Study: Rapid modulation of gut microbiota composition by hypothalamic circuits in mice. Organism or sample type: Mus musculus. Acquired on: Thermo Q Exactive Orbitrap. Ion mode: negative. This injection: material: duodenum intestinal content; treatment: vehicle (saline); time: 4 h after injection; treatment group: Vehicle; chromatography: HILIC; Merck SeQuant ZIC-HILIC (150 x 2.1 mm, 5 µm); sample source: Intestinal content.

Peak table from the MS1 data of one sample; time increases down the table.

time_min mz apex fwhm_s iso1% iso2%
31.11 91.0223 2.7e4 104 - -
31.11 201.9841 2.2e4 23 - -
31.11 159.0786 2.1e4 39 - -
31.17 189.0778 3.4e4 107 - -
31.17 119.9871 2.0e4 29 - -
31.17 157.8731 1.9e4 32 - -
31.17 82.0302 1.9e4 58 - -
31.22 132.8691 7.0e5 29 - -
31.22 83.0255 4.5e5 42 - -
31.22 140.0113 6.5e4 49 - -
31.22 219.0149 3.1e4 20 - -
31.22 780.4199 2.9e4 26 - -
31.22 202.9578 2.0e4 23 - -
31.28 154.9998 3.7e4 65 - -
31.28 184.9852 3.2e4 97 - -
31.28 127.0526 3.1e4 36 - -
31.28 99.9268 2.9e4 97 - -
31.28 246.9269 2.7e4 29 - -
31.28 291.8986 2.4e4 36 - -
31.28 170.9782 2.2e4 32 - -
31.28 182.0213 2.2e4 29 - -
31.28 224.0414 2.0e4 23 - -
31.33 121.9453 8.8e5 45 - -
31.33 128.9342 8.1e5 39 4 -
31.33 132.9930 7.6e5 91 - -
31.33 66.0097 4.2e5 45 - -
31.33 228.9851 2.3e5 117 - -
31.33 183.0052 1.4e5 143 - -
31.33 255.0099 3.4e4 42 - -
31.33 74.9404 2.8e4 104 - -
31.33 166.8374 2.2e4 19 - -
31.33 139.9304 1.5e4 13 - -
31.39 132.8690 8.1e5 36 - -
31.39 137.0004 7.1e4 62 - -
31.39 182.9709 3.9e4 58 - -
31.39 200.0322 3.5e4 75 - -
31.39 121.0419 3.3e4 36 - -
31.39 193.0875 2.7e4 101 - -
31.39 227.0932 2.6e4 19 - -
31.39 136.0357 2.6e4 29 - -
31.39 135.8958 2.1e4 36 - -
31.39 164.8919 2.1e4 23 - -
31.39 161.9146 1.9e4 88 - -
31.39 162.0570 1.6e4 23 - -
31.44 164.0727 1.7e4 42 - -
31.49 263.8909 3.3e4 23 - -
31.49 123.9356 2.7e4 39 - -
31.49 154.9293 1.7e4 29 - -
31.55 140.0112 5.5e4 19 - -
31.55 229.0130 5.0e4 71 - -
31.55 91.9907 4.7e4 107 - -
31.55 125.8740 1.5e4 26 - -
31.60 182.9962 2.9e5 223 - -
31.60 229.0037 2.0e5 71 - -
31.60 91.0225 3.2e4 23 - -
31.60 94.0165 2.9e4 26 - -
31.65 253.8349 2.4e4 36 - -
31.71 193.8548 3.3e4 42 - -
31.71 90.9900 2.6e4 55 - -
31.71 178.8432 1.9e4 29 - -
31.76 135.9221 4.8e5 232 - -
31.76 69.0094 9.4e4 117 - -
31.76 150.0015 4.0e4 20 - -
31.76 137.9679 2.4e4 71 - -
31.82 201.9977 2.2e4 23 - -
31.82 164.8920 2.1e4 26 - -
31.87 137.0368 1.2e5 152 - -
31.87 213.9380 3.6e4 97 - -
31.87 332.9163 3.4e4 26 - -
31.87 182.9598 3.2e4 52 - -
31.87 256.8217 3.2e4 36 - -
31.87 208.9859 3.0e4 78 - -
31.87 175.0034 2.7e4 104 - -
31.87 157.0518 2.5e4 107 - -
31.87 213.0001 2.4e4 20 - -
31.87 356.9418 2.4e4 46 - -
31.87 348.8684 2.2e4 23 - -
31.87 168.9903 2.2e4 36 - -
31.87 127.0050 2.1e4 20 - -
31.93 72.9432 1.0e5 75 - -
31.93 112.9911 7.3e4 42 - -
31.93 115.0414 2.8e4 26 - -
31.93 132.9878 2.2e4 84 - -
31.98 150.0017 4.6e4 23 - -
31.98 424.1774 4.0e4 120 - -
31.98 92.0107 3.8e4 20 - -
31.98 102.0205 3.3e4 65 - -
31.98 133.9930 3.1e4 84 - -
31.98 229.9374 2.8e4 33 - -
31.98 177.0424 2.6e4 33 - -
31.98 252.9417 2.4e4 33 - -
31.98 172.9587 2.4e4 97 - -
31.98 194.0829 2.4e4 58 - -
31.98 132.0216 2.0e4 58 - -
31.98 187.0622 2.0e4 68 - -
31.98 766.5424 1.3e4 20 - -
32.04 183.0049 1.1e5 13 - -
32.04 155.0110 2.9e4 101 - -
32.04 350.1256 2.2e4 52 - -
32.04 423.2749 1.7e4 29 - -
32.09 90.9815 1.4e5 62 - -
32.09 138.0320 1.0e5 78 - -
32.09 209.0672 3.7e4 71 - -
32.09 61.9754 2.1e4 49 - -
32.14 66.0097 4.8e5 46 - -
32.14 91.0269 1.2e5 19 - -
32.14 182.9214 6.8e4 33 - -
32.14 92.0351 2.5e4 26 - -
32.14 133.0180 1.7e4 33 - -
32.20 297.9851 2.8e4 45 - -
32.20 82.0301 2.3e4 42 - -
32.25 184.9851 3.0e4 36 - -
32.25 273.0756 2.3e4 19 - -
32.25 255.0092 2.2e4 29 - -
32.25 219.8462 1.9e4 29 - -
32.25 159.9730 1.9e4 36 - -
32.31 132.9930 7.6e5 49 - -
32.31 91.0013 5.5e5 42 - -
32.31 82.9723 4.2e5 32 - -
32.31 183.0048 1.7e5 16 - -
32.31 182.9720 4.7e4 23 - -
32.31 247.8929 2.8e4 23 - -
32.31 150.0319 2.7e4 78 - -
32.31 128.8794 2.2e4 23 - -
32.31 189.0417 2.0e4 16 - -
32.31 144.0215 2.0e4 39 - -
32.36 91.0283 1.2e5 23 - -
32.36 191.8596 3.3e4 19 - -
32.41 94.9726 4.9e4 75 - -
32.47 229.0164 4.5e4 39 - -
32.47 145.0161 2.4e4 101 - -
32.47 742.5396 2.1e4 32 - -
32.57 66.0097 4.3e5 16 - -
32.57 91.0275 1.6e5 35 - -
32.57 146.9744 5.0e4 32 - -
32.57 112.9546 1.9e4 55 - -
32.63 83.0255 4.4e5 19 - -
32.63 140.0112 5.9e4 13 - -
32.63 91.0199 3.0e4 94 - -
32.63 110.0372 2.6e4 29 - -
32.63 132.0215 2.1e4 16 - -
32.68 137.0116 3.0e4 114 - -
32.68 228.8997 2.9e4 16 - -
32.68 191.1082 2.3e4 39 - -
32.68 157.0517 2.1e4 16 - -
32.74 90.9805 1.3e5 29 - -
32.74 211.0362 2.9e4 166 - -
32.74 204.9325 2.2e4 16 - -
